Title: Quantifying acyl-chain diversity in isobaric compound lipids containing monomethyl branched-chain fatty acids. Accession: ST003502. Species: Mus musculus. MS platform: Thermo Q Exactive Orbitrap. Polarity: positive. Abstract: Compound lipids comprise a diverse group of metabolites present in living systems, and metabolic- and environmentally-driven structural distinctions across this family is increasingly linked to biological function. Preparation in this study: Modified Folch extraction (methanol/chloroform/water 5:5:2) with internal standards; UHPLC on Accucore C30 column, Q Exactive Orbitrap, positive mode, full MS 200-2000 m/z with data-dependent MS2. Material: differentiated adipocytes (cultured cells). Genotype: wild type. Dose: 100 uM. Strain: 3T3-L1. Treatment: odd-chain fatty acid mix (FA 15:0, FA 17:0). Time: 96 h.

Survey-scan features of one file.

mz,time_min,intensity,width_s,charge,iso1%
495.4403,25.74,5.3e5,10,-,-
844.7374,25.74,4.8e5,6,-,-
261.1479,25.74,4.6e5,13,-,-
492.4040,25.75,3.4e6,11,1,37
930.8472,25.75,3.4e6,7,1,70
450.3571,25.75,1.6e6,11,1,28
891.7421,25.75,1.2e6,7,1,87
909.7302,25.75,1.1e6,6,1,72
887.7465,25.75,9.8e5,7,-,-
1699.4768,25.75,9.5e5,6,1,44
956.8622,25.75,8.7e5,7,1,62
970.8769,25.75,8.6e5,6,-,-
818.7594,25.75,8.0e5,15,-,-
942.8461,25.75,7.1e5,6,1,71
929.8299,25.75,6.8e5,17,-,-
854.7614,25.75,6.3e5,5,-,-
1725.4920,25.75,6.1e5,6,-,-
480.3949,25.75,6.0e5,11,-,-
815.7087,25.75,5.7e5,6,1,66
573.4868,25.75,5.7e5,6,1,34
1698.4756,25.75,5.7e5,6,-,-
611.5391,25.75,5.3e5,7,-,-
617.5489,25.75,4.5e5,6,-,-
982.8787,25.75,3.7e5,9,1,90
972.8938,25.77,3.6e6,6,1,73
955.7736,25.77,4.1e5,4,-,-
1764.5180,25.77,3.6e5,6,-,-
950.8156,25.78,3.0e6,7,1,78
603.5337,25.78,3.0e6,8,1,43
1738.5084,25.78,1.1e6,5,1,122
861.7312,25.80,4.3e5,7,-,-
840.7486,25.80,3.8e5,3,-,-
883.7147,25.81,3.5e6,7,1,59
1712.4917,25.81,3.0e6,5,1,122
832.7753,25.83,3.0e6,9,1,56
561.5231,25.83,1.9e6,9,1,44
845.7584,25.83,1.4e6,5,-,-
864.8778,25.83,1.2e6,4,-,-
215.6949,25.83,9.2e5,9,-,-
1707.5318,25.83,8.5e5,5,1,137
